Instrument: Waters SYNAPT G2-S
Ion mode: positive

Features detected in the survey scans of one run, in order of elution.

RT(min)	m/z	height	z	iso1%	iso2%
18.76	218.108	5.9e2	-	-	-
18.76	311.202	4.8e2	-	-	-
18.76	271.152	4.8e2	-	-	-
18.76	236.165	4.1e2	-	-	-
18.76	835.739	4.1e2	-	-	-
18.76	221.137	4.0e2	-	-	-
18.76	787.607	3.6e2	-	-	-
18.76	418.033	3.4e2	-	-	-
18.76	765.221	3.1e2	-	-	-
18.76	295.209	2.8e2	-	-	-
18.76	782.653	2.6e2	-	-	-
18.84	138.092	9.4e2	-	-	-
18.84	374.340	5.5e2	-	-	-
18.84	489.050	5.3e2	-	-	-
18.84	658.506	4.7e2	-	-	-
18.84	164.107	4.6e2	-	-	-
18.84	220.169	3.9e2	-	-	-
18.84	210.203	3.4e2	-	-	-
18.84	477.299	3.4e2	-	-	-
18.84	137.108	3.3e2	-	-	-
18.84	784.481	3.1e2	-	-	-
18.90	399.249	8.8e2	-	-	-
18.90	381.253	4.1e2	-	-	-
18.90	700.565	4.1e2	-	-	-
18.90	688.524	3.2e2	-	-	-
18.98	452.392	4.4e2	-	-	-
18.98	391.340	4.2e2	-	-	-
19.04	242.284	9.8e2	-	-	-
19.04	149.060	8.3e2	-	-	-
19.04	327.380	5.1e2	-	-	-
19.04	170.165	4.9e2	-	-	-
19.04	179.118	3.3e2	-	-	-
19.10	780.141	7.1e2	-	-	-
19.10	796.729	6.9e2	-	-	-
19.10	512.412	6.6e2	-	-	-
19.10	210.156	6.2e2	-	-	-
19.10	820.733	5.3e2	-	-	-
19.10	608.379	3.9e2	-	-	-
19.10	846.750	3.4e2	-	-	-
19.10	371.326	3.4e2	-	-	-
19.10	644.452	3.0e2	-	-	-
19.18	250.191	5.2e2	-	-	-
19.18	468.388	4.9e2	-	-	-
19.18	291.992	4.5e2	-	-	-
19.18	324.232	2.8e2	-	-	-
19.24	487.505	7.9e2	-	-	-
19.24	652.407	5.7e2	-	-	-
19.24	268.977	4.4e2	-	-	-
19.24	202.180	3.2e2	-	-	-
19.31	342.019	7.2e2	-	-	-
19.31	706.137	5.8e2	-	-	-
19.31	811.755	5.7e2	-	-	-
19.31	355.215	3.9e2	-	-	-
19.31	805.233	3.2e2	-	-	-
19.31	358.044	2.9e2	-	-	-
19.31	270.315	2.4e2	-	-	-
19.37	309.215	6.7e2	-	-	-
19.37	312.361	5.2e2	-	-	-
19.37	822.758	4.8e2	-	-	-
19.37	711.206	4.6e2	-	-	-
19.37	324.986	4.0e2	-	-	-
19.37	664.464	3.8e2	-	-	-
19.37	509.358	3.5e2	-	-	-
19.37	389.396	3.2e2	-	-	-
19.37	173.078	2.9e2	-	-	-
19.45	522.595	6.2e2	-	-	-
19.45	380.294	6.1e2	-	-	-
19.45	328.210	5.5e2	-	-	-
19.45	362.369	5.2e2	-	-	-
19.45	280.096	5.1e2	-	-	-
19.45	782.726	4.8e2	-	-	-
19.45	564.358	4.7e2	-	-	-
19.45	427.390	4.7e2	-	-	-
19.45	259.283	4.6e2	-	-	-
19.45	268.298	4.5e2	-	-	-
19.45	540.444	4.5e2	-	-	-
19.45	814.628	4.1e2	-	-	-
19.45	196.169	3.6e2	-	-	-
19.45	482.403	3.1e2	-	-	-
19.45	828.260	2.9e2	-	-	-
19.45	665.455	2.9e2	-	-	-
19.51	723.508	8.0e2	-	-	-
19.51	188.127	4.9e2	-	-	-
19.51	267.999	4.5e2	-	-	-
19.51	423.239	3.3e2	-	-	-
19.51	236.199	3.1e2	-	-	-
19.57	283.174	1.0e3	-	-	-
19.57	538.169	6.6e2	-	-	-
19.57	225.197	5.6e2	-	-	-
19.57	262.183	4.5e2	-	-	-
19.57	193.170	4.4e2	-	-	-
19.57	821.744	4.3e2	-	-	-
19.57	837.777	4.3e2	-	-	-
19.57	207.149	3.9e2	-	-	-
19.57	318.278	3.7e2	-	-	-
19.57	119.086	3.3e2	-	-	-
19.57	577.367	3.3e2	-	-	-
19.57	349.327	3.0e2	-	-	-
19.57	694.175	2.6e2	-	-	-
19.57	121.102	2.5e2	-	-	-
